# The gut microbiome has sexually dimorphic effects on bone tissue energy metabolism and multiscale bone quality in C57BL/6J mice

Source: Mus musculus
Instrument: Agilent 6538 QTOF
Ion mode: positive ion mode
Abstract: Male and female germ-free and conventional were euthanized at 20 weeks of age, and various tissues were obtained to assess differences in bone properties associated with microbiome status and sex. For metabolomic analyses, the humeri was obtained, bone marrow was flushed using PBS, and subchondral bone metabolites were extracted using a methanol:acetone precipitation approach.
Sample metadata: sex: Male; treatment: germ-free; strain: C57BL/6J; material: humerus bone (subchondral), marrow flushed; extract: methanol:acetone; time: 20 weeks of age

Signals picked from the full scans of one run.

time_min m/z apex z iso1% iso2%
1.26 780.536 6.2e5 1 44 11
1.26 597.328 4.3e4 - - -
1.26 619.450 2.3e4 - - -
1.26 578.406 2.1e4 - - -
1.28 604.429 1.5e6 1 35 8
1.28 156.135 7.0e4 - - -
1.30 192.155 1.0e6 1 10 -
1.30 174.143 4.7e5 - - -
1.30 356.256 8.6e4 1 21 -
1.30 116.102 4.8e4 - - -
1.30 134.113 3.5e4 - - -
1.32 648.459 2.2e6 1 36 8
1.32 662.473 1.1e5 1 40 -
1.32 175.150 5.7e4 - - -
1.32 138.097 3.7e4 - - -
1.32 651.473 3.1e4 - - -
1.32 634.445 2.8e4 - - -
1.32 267.056 2.6e4 - - -
1.32 262.196 2.4e4 - - -
1.32 600.460 2.2e4 - - -
1.35 642.362 3.0e4 - - -
1.35 275.107 2.9e4 - - -
1.35 444.272 2.3e4 - - -
1.35 337.123 2.3e4 - - -
1.35 839.580 2.3e4 - - -
1.35 400.250 2.1e4 - - -
1.37 824.562 3.4e5 1 45 13
1.37 321.123 5.2e4 - - -
1.39 692.488 1.4e6 1 39 9
1.39 706.497 9.5e4 1 43 -
1.39 683.421 5.1e4 1 39 -
1.39 678.466 4.2e4 - - -
1.39 319.132 3.8e4 - - -
1.39 817.457 3.8e4 1 41 -
1.39 342.244 1.6e4 - - -
1.42 669.410 8.7e5 1 36 8
1.42 664.453 6.2e5 1 39 9
1.42 685.386 1.2e5 1 36 -
1.42 644.488 1.8e4 - - -
1.44 214.136 5.0e5 1 11 -
1.44 275.141 2.5e4 - - -
1.46 333.182 5.2e4 - - -
1.46 555.085 1.6e4 - - -
1.48 751.526 2.5e4 - - -
1.48 421.196 1.4e4 - - -
1.48 882.602 1.3e4 - - -
1.51 289.036 8.6e4 - - -
1.51 727.449 7.6e4 1 42 -
1.51 722.495 4.4e4 1 43 -
1.51 174.010 2.7e4 - - -
1.51 739.523 1.4e4 - - -
1.53 713.437 1.0e6 1 39 9
1.53 708.476 5.2e5 1 41 10
1.53 729.410 1.0e5 1 40 17
1.53 868.586 6.8e4 1 47 15
1.53 319.169 2.7e4 - - -
1.55 195.117 1.6e4 - - -
1.57 840.558 5.7e4 - - -
1.60 861.487 1.9e4 1 46 -
1.62 465.222 1.5e4 - - -
1.64 766.521 3.1e4 1 45 -
1.64 391.188 1.4e4 - - -
1.64 291.050 1.1e4 - - -
1.64 425.009 1.1e4 - - -
1.67 771.478 8.3e4 1 39 -
1.67 173.076 3.5e4 - - -
1.67 245.133 1.2e4 - - -
1.69 757.458 9.4e5 1 40 10
1.69 752.509 3.3e5 1 44 12
1.69 774.437 3.0e4 - - -
1.69 825.451 1.0e4 - - -
1.69 363.189 9.8e3 - - -
1.73 289.155 9.0e3 - - -
1.76 704.511 9.4e3 - - -
1.78 105.107 9.3e3 - - -
1.80 217.097 1.0e6 1 9 1
1.80 435.215 1.3e4 - - -
1.82 810.551 1.9e4 1 47 -
1.82 509.252 1.3e4 - - -
1.85 796.533 1.5e5 1 49 14
1.85 815.500 6.7e4 1 48 -
1.85 884.586 2.1e4 1 48 -
1.87 838.583 1.2e4 1 57 -
1.87 270.975 9.3e3 - - -
1.89 801.487 7.1e5 1 43 11
1.89 363.155 2.6e4 - - -
1.89 135.001 2.6e4 - - -
1.89 412.237 8.9e3 - - -
1.92 753.492 2.3e4 1 43 -
1.94 123.054 8.7e4 - - -
1.94 197.001 8.6e4 - - -
1.94 239.142 5.3e4 - - -
1.94 203.011 3.0e4 - - -
1.96 284.203 5.3e4 1 14 -
1.96 218.982 4.5e4 - - -
1.96 407.182 3.1e4 - - -
1.96 429.163 1.1e4 - - -
1.98 912.613 2.0e4 1 55 -
1.98 479.241 1.1e4 - - -
1.98 354.958 1.0e4 - - -
1.98 301.122 9.3e3 - - -
2.01 553.275 1.2e4 - - -
2.01 882.602 1.1e4 - - -
2.01 286.971 1.0e4 - - -
2.01 870.594 1.0e4 - - -
2.03 859.529 6.0e4 1 45 16
2.03 841.556 2.7e4 1 34 -
2.03 261.257 2.5e4 - - -
2.03 337.123 1.1e4 - - -
2.05 845.516 5.0e5 1 46 13
2.05 434.250 7.9e4 2 48 -
2.05 441.257 9.5e3 - - -
2.07 261.128 2.6e6 1 10 2
2.07 124.082 8.2e5 - - -
2.07 153.039 2.6e4 - - -
2.07 116.106 1.7e4 - - -
2.07 261.437 1.0e4 - - -
2.10 797.515 2.3e4 1 41 -
2.10 110.031 1.2e4 - - -
2.14 550.620 9.0e3 - - -
2.16 307.156 2.8e4 - - -
2.16 328.230 2.2e4 - - -
2.16 532.355 1.1e4 - - -
2.16 283.172 9.4e3 - - -
2.19 903.555 3.9e4 1 54 17
2.19 463.274 2.8e4 2 55 -
2.19 451.212 2.0e4 - - -
2.21 102.088 2.8e5 1 7 -
2.21 104.990 1.8e4 - - -
2.21 885.571 1.3e4 - - -
2.21 101.058 8.6e3 - - -
2.23 889.538 2.6e5 1 48 14
2.23 456.264 1.7e5 2 47 -
2.23 203.046 3.0e4 - - -
2.23 160.127 2.0e4 - - -
2.23 192.941 9.2e3 - - -
2.26 120.101 1.4e5 - - -
2.28 305.154 1.1e6 1 13 -
2.28 841.536 2.0e4 1 41 -
2.28 432.267 1.7e4 2 46 -
2.32 137.106 2.6e4 - - -
2.35 977.593 2.8e4 1 52 -
2.35 369.425 9.0e3 - - -
2.37 368.417 3.3e4 - - -
2.37 340.349 2.4e4 - - -
2.37 372.252 1.9e4 - - -
2.37 947.577 1.9e4 1 56 -
2.37 510.336 1.7e4 2 49 -
2.37 495.231 1.5e4 - - -
2.37 312.322 1.1e4 - - -
2.37 284.290 1.0e4 - - -
2.39 243.936 5.9e4 - - -
2.39 485.282 4.2e4 2 50 -
2.39 617.850 1.1e4 - - -
2.41 107.965 1.1e5 - - -
2.41 933.562 8.4e4 1 51 16
2.41 345.902 1.4e4 - - -
2.41 413.891 1.1e4 - - -
2.41 175.952 1.1e4 - - -
2.41 192.941 9.8e3 - - -
2.41 770.812 9.7e3 - - -
2.41 396.904 9.3e3 - - -
2.41 651.828 9.1e3 - - -
2.44 478.275 1.9e5 2 50 -
2.44 260.925 1.7e4 - - -
2.44 481.879 1.3e4 - - -
2.44 475.799 1.1e4 - - -
2.44 566.855 1.1e4 - - -
2.44 634.839 1.1e4 - - -
2.44 702.822 9.6e3 - - -
2.44 498.868 9.2e3 - - -
2.48 349.176 7.4e5 - - -
2.48 350.184 1.1e5 - - -
2.48 454.276 3.0e4 2 44 -
2.48 351.180 2.1e4 - - -
2.48 464.885 1.4e4 - - -
2.48 549.861 1.2e4 - - -
2.48 885.560 1.1e4 - - -
2.48 327.197 9.8e3 - - -
2.51 365.153 3.8e4 - - -
2.53 123.088 5.9e5 - - -
2.53 230.245 1.1e4 - - -
2.53 600.860 9.6e3 - - -
2.55 447.894 1.2e4 - - -
2.57 532.355 3.1e4 - - -
2.57 158.959 2.5e4 - - -
2.57 540.345 1.4e4 2 69 -
2.57 539.262 1.0e4 - - -
2.60 507.300 4.1e4 2 54 -
2.60 523.302 1.5e4 - - -
2.60 416.278 1.0e4 - - -
2.60 515.882 9.3e3 - - -
2.62 500.290 1.5e5 2 59 -
2.62 226.948 7.6e4 - - -
2.62 116.102 1.8e4 - - -
2.62 515.282 1.1e4 - - -
2.62 226.152 8.9e3 - - -
2.64 508.280 5.3e4 2 50 -
2.64 497.812 2.2e4 - - -
2.64 509.276 1.4e4 - - -
